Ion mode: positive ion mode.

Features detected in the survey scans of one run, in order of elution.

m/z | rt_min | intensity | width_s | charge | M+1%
501.118 | 3.64 | 1.6e1 | 3 | - | -
368.121 | 3.67 | 1.5e1 | 3 | - | -
141.963 | 3.68 | 3.5e1 | 8 | - | -
773.213 | 3.70 | 3.0e1 | 3 | - | -
147.048 | 3.70 | 1.7e1 | 3 | - | -
114.972 | 3.72 | 1.3e1 | 5 | - | -
130.971 | 3.74 | 4.3e1 | 19 | - | -
186.959 | 3.75 | 2.8e1 | 6 | - | -
145.940 | 3.75 | 1.5e1 | 7 | - | -
727.226 | 3.75 | 1.1e1 | 4 | - | -
743.202 | 3.77 | 1.7e1 | 5 | - | -
683.087 | 3.79 | 1.8e1 | 7 | - | -
339.053 | 3.79 | 1.4e1 | 6 | - | -
318.540 | 3.79 | 1.2e1 | 3 | - | -
1743.455 | 3.80 | 5.8e1 | 3 | - | -
634.065 | 3.80 | 5.7e1 | 7 | - | -
581.394 | 3.80 | 4.1e1 | 3 | - | -
1217.212 | 3.80 | 2.9e1 | 6 | - | -
1797.388 | 3.80 | 1.5e1 | 4 | - | -
681.081 | 3.81 | 5.5e1 | 5 | - | -
603.130 | 3.81 | 4.6e1 | 4 | - | -
675.095 | 3.81 | 2.4e1 | 6 | - | -
1164.309 | 3.81 | 2.2e1 | 3 | - | -
924.642 | 3.81 | 2.0e1 | 4 | - | -
924.129 | 3.81 | 2.0e1 | 3 | - | -
610.108 | 3.81 | 1.5e1 | 3 | - | -
406.172 | 3.81 | 4.8e1 | 7 | - | -
1794.373 | 3.81 | 2.5e1 | 5 | 1 | 140
634.570 | 3.81 | 1.9e1 | 4 | - | -
724.074 | 3.81 | 1.9e1 | 5 | - | -
636.079 | 3.82 | 1.8e1 | 4 | - | -
339.547 | 3.82 | 1.4e1 | 6 | - | -
1215.729 | 3.82 | 1.4e1 | 4 | - | -
607.605 | 3.83 | 6.0e1 | 4 | - | -
1218.245 | 3.83 | 1.5e1 | 5 | - | -
585.489 | 3.84 | 1.7e1 | 5 | - | -
629.151 | 3.84 | 1.5e1 | 5 | - | -
607.109 | 3.84 | 1.3e1 | 4 | - | -
611.134 | 3.85 | 1.9e1 | 4 | - | -
676.081 | 3.85 | 1.8e1 | 7 | - | -
318.040 | 3.86 | 2.8e1 | 2 | - | -
600.117 | 3.87 | 3.0e1 | 3 | - | -
1129.317 | 3.89 | 2.8e1 | 2 | - | -
591.605 | 3.89 | 1.5e1 | 2 | - | -
158.010 | 3.91 | 2.3e1 | 11 | - | -
209.157 | 3.92 | 5.4e1 | 3 | - | -
1831.498 | 3.92 | 5.2e1 | 3 | - | -
627.163 | 3.92 | 5.0e1 | 4 | - | -
333.040 | 3.92 | 3.0e1 | 4 | - | -
434.281 | 3.92 | 2.4e1 | 3 | - | -
628.178 | 3.92 | 1.8e1 | 2 | - | -
1272.257 | 3.92 | 1.4e1 | 3 | - | -
1834.461 | 3.92 | 1.3e1 | 2 | - | -
1245.264 | 3.93 | 2.7e1 | 3 | - | -
158.007 | 3.93 | 2.3e1 | 5 | - | -
663.073 | 3.93 | 2.1e1 | 3 | - | -
102.016 | 3.96 | 1.5e1 | 10 | - | -
640.281 | 3.97 | 2.3e1 | 3 | - | -
727.207 | 3.97 | 5.5e1 | 3 | - | -
141.962 | 3.97 | 2.9e1 | 14 | - | -
728.222 | 3.97 | 2.2e1 | 2 | - | -
111.984 | 3.97 | 1.4e1 | 3 | - | -
177.056 | 3.97 | 1.3e1 | 3 | - | -
145.929 | 3.97 | 1.2e1 | 5 | - | -
130.009 | 3.97 | 1.2e1 | 4 | - | -
432.004 | 3.99 | 4.3e1 | 6 | - | -
632.297 | 4.00 | 1.1e1 | 4 | - | -
435.979 | 4.01 | 5.0e1 | 3 | - | -
726.028 | 4.01 | 3.5e1 | 5 | - | -
632.645 | 4.01 | 1.6e1 | 3 | - | -
597.155 | 4.01 | 1.3e1 | 5 | - | -
765.387 | 4.01 | 1.2e1 | 4 | - | -
191.143 | 4.02 | 2.0e1 | 4 | - | -
434.006 | 4.02 | 2.0e1 | 6 | - | -
353.055 | 4.03 | 5.0e1 | 5 | - | -
127.078 | 4.03 | 1.5e1 | 2 | - | -
653.312 | 4.03 | 4.6e1 | 2 | - | -
115.967 | 4.03 | 1.5e1 | 4 | - | -
955.134 | 4.04 | 2.0e1 | 3 | - | -
158.004 | 4.04 | 1.9e1 | 4 | - | -
1693.478 | 4.05 | 5.9e1 | 4 | - | -
619.084 | 4.05 | 3.8e1 | 3 | - | -
591.605 | 4.05 | 2.7e1 | 4 | - | -
330.557 | 4.05 | 2.6e1 | 4 | - | -
1185.257 | 4.05 | 2.3e1 | 3 | - | -
577.138 | 4.05 | 1.1e1 | 3 | - | -
592.112 | 4.06 | 5.7e1 | 3 | - | -
665.081 | 4.06 | 5.4e1 | 5 | - | -
664.073 | 4.06 | 4.7e1 | 5 | - | -
593.123 | 4.06 | 3.2e1 | 2 | - | -
1746.383 | 4.06 | 2.8e1 | 3 | - | -
445.117 | 4.06 | 2.8e1 | 3 | - | -
603.115 | 4.07 | 2.4e1 | 4 | - | -
659.101 | 4.07 | 1.9e1 | 5 | - | -
1521.298 | 4.08 | 2.8e1 | 3 | - | -
925.203 | 4.08 | 1.4e1 | 3 | - | -
594.141 | 4.08 | 1.2e1 | 3 | - | -
727.217 | 4.08 | 5.6e1 | 3 | - | -
787.242 | 4.08 | 5.0e1 | 4 | - | -
569.160 | 4.08 | 3.2e1 | 5 | - | -
